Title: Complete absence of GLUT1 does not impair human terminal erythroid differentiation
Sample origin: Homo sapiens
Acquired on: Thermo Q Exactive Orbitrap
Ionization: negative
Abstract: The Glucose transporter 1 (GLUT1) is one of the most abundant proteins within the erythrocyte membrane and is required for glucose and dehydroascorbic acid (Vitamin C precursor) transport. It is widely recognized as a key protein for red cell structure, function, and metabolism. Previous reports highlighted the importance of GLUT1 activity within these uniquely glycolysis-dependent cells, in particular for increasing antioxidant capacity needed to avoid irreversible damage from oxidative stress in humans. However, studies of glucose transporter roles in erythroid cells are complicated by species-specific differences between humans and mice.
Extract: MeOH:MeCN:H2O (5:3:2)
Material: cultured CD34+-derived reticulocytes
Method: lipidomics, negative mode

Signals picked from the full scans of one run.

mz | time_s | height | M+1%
241.0559 | 160 | 3.9e4 | -
499.3641 | 160 | 8.9e4 | -
850.5796 | 160 | 8.1e4 | 44
243.9528 | 160 | 5.2e4 | -
506.3246 | 160 | 2.7e4 | -
426.3589 | 161 | 9.1e4 | -
846.5502 | 161 | 8.8e4 | 57
606.3776 | 161 | 8.8e4 | -
880.5927 | 161 | 8.0e4 | -
211.1082 | 161 | 7.9e4 | -
437.1434 | 161 | 4.7e4 | -
365.1640 | 161 | 4.5e4 | -
858.5135 | 161 | 4.2e4 | -
353.3060 | 161 | 3.9e4 | -
212.1286 | 161 | 3.6e4 | -
226.1445 | 161 | 3.6e4 | -
168.0017 | 161 | 3.3e4 | -
201.8584 | 161 | 3.0e4 | -
185.9104 | 161 | 2.9e4 | -
425.1854 | 161 | 2.7e4 | -
817.1581 | 161 | 2.5e4 | -
437.2084 | 161 | 2.5e4 | -
353.2100 | 161 | 1.7e5 | -
323.2205 | 161 | 1.6e5 | -
361.2472 | 161 | 1.3e5 | -
413.2221 | 161 | 1.3e5 | -
397.2441 | 161 | 1.1e5 | -
566.3827 | 161 | 1.1e5 | -
419.2389 | 161 | 1.1e5 | -
669.4583 | 161 | 1.0e5 | -
266.9284 | 161 | 9.9e4 | -
355.1584 | 161 | 9.5e4 | -
409.3438 | 161 | 9.0e4 | -
407.3276 | 161 | 8.1e4 | -
313.1918 | 161 | 7.0e4 | -
173.8814 | 161 | 6.5e4 | -
161.9126 | 161 | 6.0e4 | -
351.2203 | 161 | 5.1e4 | -
515.3738 | 161 | 4.7e4 | -
199.0969 | 161 | 4.4e4 | -
173.0445 | 161 | 3.8e4 | -
370.2958 | 161 | 3.8e4 | -
247.8990 | 161 | 3.7e4 | -
127.0500 | 161 | 3.1e4 | -
401.3058 | 161 | 2.9e4 | -
197.8515 | 161 | 2.7e4 | -
194.9052 | 161 | 2.7e4 | -
229.1082 | 161 | 2.5e4 | -
160.9783 | 161 | 2.4e4 | -
182.0087 | 161 | 2.4e4 | -
197.1176 | 161 | 2.3e4 | -
150.0549 | 161 | 1.9e4 | -
597.3970 | 162 | 1.1e5 | -
562.3516 | 162 | 8.7e4 | -
411.3479 | 162 | 5.9e4 | -
258.9004 | 162 | 3.6e4 | -
199.9012 | 162 | 3.0e4 | -
508.3407 | 162 | 3.0e4 | -
475.3428 | 162 | 2.8e4 | -
224.0315 | 162 | 2.7e4 | -
522.3559 | 162 | 2.6e4 | -
271.9405 | 162 | 2.3e4 | -
213.1127 | 162 | 2.2e4 | -
128.0340 | 162 | 1.8e4 | -
761.5455 | 163 | 8.8e4 | -
482.2543 | 163 | 4.5e4 | -
491.3174 | 163 | 4.4e4 | -
193.0975 | 163 | 2.7e4 | -
288.1819 | 163 | 2.7e4 | -
859.5173 | 163 | 2.6e4 | -
490.2527 | 163 | 2.3e4 | -
157.0608 | 163 | 2.2e4 | -
293.2489 | 163 | 1.9e4 | -
1159.1679 | 163 | 1.9e4 | -
172.8293 | 163 | 1.8e4 | -
140.0816 | 163 | 1.6e4 | -
736.4774 | 164 | 1.2e5 | 33
709.4322 | 164 | 7.2e4 | 53
622.4092 | 164 | 5.1e4 | -
750.4931 | 164 | 4.0e4 | -
415.3066 | 164 | 4.0e4 | -
620.3932 | 164 | 2.2e4 | -
150.0008 | 164 | 1.7e4 | -
152.9102 | 164 | 1.5e4 | -
936.6187 | 164 | 1.6e5 | 53
466.3300 | 164 | 9.5e4 | -
605.4064 | 164 | 7.4e4 | -
299.0263 | 164 | 6.6e4 | -
505.3363 | 164 | 4.2e4 | -
190.9852 | 164 | 1.8e4 | -
240.9687 | 164 | 1.8e4 | -
363.2518 | 164 | 1.9e5 | 23
495.3692 | 164 | 7.7e4 | -
205.6356 | 164 | 5.6e4 | -
890.5763 | 164 | 5.5e4 | 50
366.2263 | 164 | 3.6e4 | -
435.3478 | 164 | 3.1e4 | -
417.3378 | 164 | 2.5e4 | -
477.3581 | 165 | 1.0e5 | 35
431.3160 | 165 | 5.1e4 | -
950.5984 | 165 | 3.2e4 | -
145.0495 | 165 | 2.9e4 | -
960.6184 | 165 | 2.1e4 | -
285.2072 | 165 | 1.9e4 | -
774.4439 | 165 | 1.2e5 | 48
479.3203 | 165 | 7.5e4 | -
880.5925 | 165 | 6.3e4 | 51
590.3831 | 165 | 5.6e4 | -
282.2451 | 165 | 5.2e4 | -
433.3323 | 165 | 3.7e4 | -
932.5872 | 165 | 3.4e4 | -
764.5087 | 165 | 3.0e4 | -
930.5713 | 165 | 1.9e4 | -
165.1023 | 165 | 1.8e4 | -
156.1019 | 165 | 1.6e4 | -
637.4109 | 166 | 1.3e5 | 36
455.2656 | 166 | 7.6e4 | -
460.3394 | 166 | 7.0e4 | -
770.3977 | 166 | 5.0e4 | -
634.4092 | 166 | 4.3e4 | -
523.3430 | 166 | 3.9e4 | -
437.2546 | 166 | 3.8e4 | -
507.2783 | 166 | 3.6e4 | -
199.1152 | 166 | 3.6e4 | -
489.2683 | 166 | 3.5e4 | -
367.3216 | 166 | 2.8e4 | -
625.2275 | 166 | 1.8e4 | -
245.1029 | 166 | 1.5e4 | -
299.0062 | 166 | 1.5e4 | -
353.3173 | 166 | 1.8e5 | 22
571.2405 | 166 | 1.2e5 | -
934.6028 | 166 | 6.8e4 | -
653.2486 | 166 | 4.9e4 | -
399.3229 | 166 | 3.6e4 | -
849.5168 | 166 | 3.3e4 | 65
897.5805 | 166 | 3.2e4 | 68
513.3001 | 166 | 3.0e4 | -
430.3533 | 166 | 3.0e4 | -
820.5658 | 166 | 2.8e4 | -
976.6117 | 166 | 2.7e4 | -
397.3434 | 166 | 2.3e4 | -
242.0053 | 166 | 1.4e4 | -
595.1214 | 166 | 1.2e4 | -
592.3990 | 167 | 3.1e4 | -
549.4161 | 167 | 2.9e4 | -
453.3950 | 167 | 2.8e4 | -
889.5637 | 167 | 1.7e4 | -
227.9894 | 167 | 1.6e4 | -
844.5326 | 167 | 1.5e4 | -
652.4200 | 167 | 1.8e5 | 38
427.3541 | 167 | 1.5e5 | -
399.0972 | 167 | 1.1e5 | 27
430.3286 | 167 | 8.0e4 | -
917.5955 | 167 | 3.1e4 | -
403.3079 | 167 | 2.9e4 | -
182.9205 | 167 | 1.4e4 | -
652.2471 | 168 | 1.0e5 | -
818.5559 | 168 | 4.7e4 | 53
576.3671 | 168 | 4.5e4 | -
749.2342 | 168 | 3.8e4 | -
375.1812 | 168 | 3.1e4 | -
654.2471 | 168 | 2.2e4 | -
673.2836 | 168 | 1.8e4 | -
167.0704 | 168 | 1.6e4 | -
610.4092 | 168 | 1.6e5 | 34
307.2644 | 168 | 1.1e5 | 22
892.5925 | 168 | 1.1e5 | 59
423.3845 | 168 | 9.6e4 | 35
558.3649 | 168 | 6.1e4 | -
572.2426 | 168 | 6.1e4 | -
495.3690 | 168 | 5.8e4 | -
351.2518 | 168 | 5.8e4 | -
451.3426 | 168 | 3.7e4 | -
888.5604 | 168 | 2.9e4 | -
573.2386 | 168 | 2.3e4 | -
255.2469 | 168 | 2.2e4 | -
355.3219 | 168 | 2.2e4 | -
383.3532 | 168 | 1.8e4 | -
933.5899 | 168 | 1.4e4 | -
515.2143 | 168 | 1.2e5 | 40
596.2208 | 168 | 9.3e4 | 52
461.1162 | 168 | 6.8e4 | 40
916.5928 | 168 | 6.3e4 | -
704.4514 | 168 | 2.8e4 | -
257.1757 | 168 | 1.6e4 | -
915.5800 | 168 | 1.4e4 | -
327.2545 | 168 | 1.4e4 | -
154.0975 | 168 | 1.3e4 | -
415.3218 | 169 | 1.4e5 | 29
242.1760 | 169 | 1.3e5 | -
386.3276 | 169 | 4.3e4 | -
471.2423 | 169 | 3.7e4 | -
860.5666 | 169 | 3.4e4 | 53
341.3061 | 169 | 2.7e4 | -
866.5197 | 169 | 2.6e4 | -
437.4000 | 169 | 2.3e4 | -
182.0087 | 169 | 1.6e4 | -
1158.1698 | 169 | 1.5e4 | -
493.3355 | 169 | 6.7e4 | 37
666.4358 | 169 | 5.1e4 | -
868.5342 | 169 | 2.4e4 | -
179.0817 | 169 | 1.7e4 | -
774.5276 | 169 | 1.7e4 | -
419.3528 | 169 | 1.7e4 | -
224.0315 | 169 | 1.5e4 | -
559.4482 | 170 | 3.7e4 | -
475.3431 | 170 | 3.5e4 | -
809.5203 | 170 | 2.3e4 | -
159.0652 | 170 | 2.2e4 | -
921.6267 | 170 | 2.0e4 | -
840.5036 | 170 | 1.8e4 | -
156.0656 | 170 | 1.4e4 | -
527.2545 | 170 | 1.3e4 | -
559.3462 | 170 | 9.5e4 | 42
842.5189 | 170 | 5.3e4 | 49
672.1497 | 170 | 4.4e4 | 54
314.0779 | 170 | 3.7e4 | -
315.0751 | 170 | 2.9e4 | -
298.0465 | 170 | 2.7e4 | -
478.3624 | 170 | 2.6e4 | -
299.0439 | 170 | 2.3e4 | -
786.4935 | 170 | 1.7e4 | -
305.0233 | 170 | 1.2e4 | -
441.1955 | 170 | 1.9e5 | 34
501.2169 | 170 | 1.5e5 | 36
461.3487 | 170 | 1.2e5 | 33
515.3743 | 170 | 6.2e4 | -
431.3530 | 170 | 4.3e4 | -
243.8943 | 170 | 4.0e4 | -
427.2341 | 170 | 3.7e4 | -
391.3054 | 170 | 2.8e4 | -
963.5845 | 170 | 2.6e4 | -
417.2058 | 170 | 2.5e4 | -
962.6337 | 170 | 1.9e4 | -
507.3505 | 171 | 5.4e4 | -
832.5348 | 171 | 2.1e4 | -
231.9433 | 171 | 1.9e4 | -
697.4900 | 171 | 1.8e4 | -
154.0499 | 171 | 1.7e4 | -
222.9515 | 171 | 1.6e4 | -
153.8675 | 171 | 1.5e4 | -
846.5508 | 171 | 1.2e5 | 53
650.4405 | 171 | 5.9e4 | 40
1026.5799 | 171 | 2.9e4 | -
527.3952 | 171 | 2.9e4 | -
211.0972 | 171 | 1.6e4 | -
295.2642 | 172 | 1.4e5 | 18
445.3325 | 172 | 6.8e4 | -
143.9902 | 172 | 2.4e4 | -
555.4893 | 172 | 2.1e4 | -
283.0287 | 172 | 2.1e4 | -
1015.6165 | 173 | 9.2e4 | 52
467.2864 | 173 | 7.9e4 | -
470.2610 | 173 | 6.5e4 | -
533.3521 | 173 | 3.2e4 | -
896.5164 | 173 | 2.9e4 | -
238.9478 | 173 | 1.7e4 | -
144.8652 | 173 | 1.4e5 | -
329.2881 | 173 | 1.2e5 | -
862.5819 | 173 | 9.2e4 | 50
146.8623 | 173 | 8.6e4 | -
437.3752 | 173 | 5.2e4 | -
393.2777 | 173 | 4.6e4 | -
403.3065 | 173 | 4.3e4 | -
301.1445 | 173 | 3.7e4 | -
857.5215 | 173 | 2.8e4 | -
227.1075 | 173 | 2.4e4 | -
211.1445 | 173 | 2.3e4 | -
236.9917 | 173 | 2.3e4 | -
222.1244 | 173 | 1.5e4 | -
171.8843 | 174 | 1.8e5 | -
192.8556 | 174 | 1.3e5 | -
648.3064 | 174 | 1.1e5 | -
218.8759 | 174 | 9.3e4 | -
173.0809 | 174 | 7.6e4 | -
848.5091 | 174 | 6.5e4 | 48
159.9777 | 174 | 6.5e4 | -
225.9261 | 174 | 6.0e4 | -
211.9461 | 174 | 5.7e4 | -
481.3319 | 174 | 5.5e4 | -
945.5743 | 174 | 5.3e4 | 83
900.5979 | 174 | 4.7e4 | 73
249.8918 | 174 | 4.7e4 | -
163.8392 | 174 | 4.5e4 | -
375.2936 | 174 | 4.5e4 | -
551.4679 | 174 | 3.7e4 | -
168.8352 | 174 | 3.1e4 | -
183.0039 | 174 | 3.0e4 | -
228.1236 | 174 | 2.7e4 | -
127.0864 | 174 | 2.6e4 | -
194.8526 | 174 | 2.5e4 | -
179.0704 | 174 | 2.0e4 | -
299.0064 | 174 | 1.9e4 | -
185.0923 | 174 | 1.7e4 | -
282.7648 | 175 | 1.9e5 | -
447.2703 | 175 | 1.7e5 | -
216.8798 | 175 | 1.6e5 | -
459.2261 | 175 | 1.6e5 | -
460.2240 | 175 | 1.6e5 | -
351.2513 | 175 | 1.6e5 | -
454.3899 | 175 | 1.4e5 | -
381.2406 | 175 | 1.1e5 | -
219.8749 | 175 | 1.1e5 | -
441.2531 | 175 | 1.1e5 | -
341.2231 | 175 | 1.1e5 | -
200.1322 | 175 | 1.1e5 | -
383.1893 | 175 | 1.1e5 | -
389.2798 | 175 | 8.5e4 | -
407.2653 | 175 | 8.1e4 | 34
463.3454 | 175 | 7.7e4 | -
757.6565 | 175 | 7.4e4 | -
465.1748 | 175 | 7.0e4 | -
435.3590 | 175 | 6.7e4 | -
398.3270 | 175 | 6.2e4 | -
872.5660 | 175 | 6.1e4 | 51
425.2759 | 175 | 6.0e4 | -
170.8323 | 175 | 5.6e4 | -
567.2980 | 175 | 4.8e4 | -
216.1237 | 175 | 4.8e4 | -
148.0756 | 175 | 4.4e4 | -
245.1028 | 175 | 4.0e4 | -
155.1065 | 175 | 3.8e4 | -
139.0865 | 175 | 3.7e4 | -
171.0190 | 175 | 3.3e4 | -
243.1600 | 175 | 3.3e4 | -
462.2006 | 175 | 3.2e4 | -
195.8545 | 175 | 3.1e4 | -
396.2472 | 175 | 3.0e4 | -
170.0813 | 175 | 3.0e4 | -
481.3020 | 175 | 2.7e4 | -
171.1129 | 175 | 2.5e4 | -
239.1398 | 175 | 2.2e4 | -
244.1554 | 175 | 1.9e4 | -
160.9784 | 175 | 1.8e4 | -
918.6082 | 175 | 1.1e5 | 51
850.5239 | 175 | 8.5e4 | 67
428.3378 | 175 | 6.1e4 | -
463.3791 | 175 | 4.8e4 | -
165.8363 | 175 | 4.6e4 | -
257.2396 | 175 | 4.5e4 | -
220.8725 | 175 | 4.0e4 | -
153.0658 | 175 | 3.7e4 | -
126.0547 | 175 | 3.6e4 | -
145.0858 | 175 | 3.3e4 | -
186.1128 | 175 | 3.1e4 | -
231.1347 | 175 | 3.1e4 | -
788.5447 | 175 | 3.1e4 | -
231.0866 | 175 | 3.0e4 | -
814.5238 | 175 | 2.9e4 | -
816.5393 | 175 | 2.5e4 | -
225.1239 | 175 | 2.5e4 | -
294.1346 | 175 | 2.5e4 | -
185.9104 | 175 | 2.4e4 | -
471.2619 | 175 | 2.3e4 | -
257.1504 | 175 | 2.2e4 | -
167.0702 | 175 | 2.2e4 | -
215.1647 | 175 | 2.2e4 | -
156.1018 | 175 | 1.9e4 | -
1107.5722 | 175 | 1.5e5 | 92
706.4668 | 175 | 1.1e5 | 42
1031.6208 | 175 | 1.0e5 | -
824.5089 | 175 | 9.8e4 | 58
1123.6751 | 175 | 9.0e4 | 79
983.5666 | 175 | 8.8e4 | 62
529.3898 | 175 | 8.3e4 | 34
160.9728 | 175 | 6.0e4 | -
168.9884 | 175 | 3.9e4 | -
453.1686 | 175 | 3.9e4 | -
373.0449 | 175 | 3.5e4 | -
330.2916 | 175 | 3.4e4 | -
158.9788 | 175 | 2.7e4 | -
157.0608 | 175 | 2.7e4 | -
131.0701 | 175 | 2.6e4 | -
819.5573 | 175 | 2.5e4 | -
169.1224 | 175 | 2.5e4 | -
826.5244 | 176 | 1.4e5 | 43
852.5393 | 176 | 8.2e4 | 54
417.3377 | 176 | 3.7e4 | -
519.2965 | 176 | 2.4e4 | -
770.4975 | 176 | 2.1e4 | -
201.0760 | 176 | 1.9e4 | -
153.0910 | 176 | 1.7e4 | -
197.9058 | 176 | 5.7e4 | -
144.1099 | 176 | 2.2e4 | -
802.5597 | 177 | 5.6e4 | -
479.3740 | 177 | 2.3e4 | -
843.5220 | 177 | 1.9e4 | -
243.9121 | 177 | 1.3e4 | -
1149.6909 | 177 | 6.9e4 | 59
310.2752 | 177 | 3.9e4 | -
792.4945 | 177 | 3.3e4 | -
180.9226 | 177 | 2.0e4 | -
395.3528 | 177 | 1.8e4 | -
383.3531 | 178 | 4.1e4 | -
880.5733 | 178 | 3.0e4 | -
879.5713 | 178 | 2.8e4 | -
634.2365 | 178 | 1.2e5 | 45
913.5841 | 178 | 6.6e4 | 77
631.2617 | 178 | 5.6e4 | 50
664.4564 | 178 | 4.7e4 | -
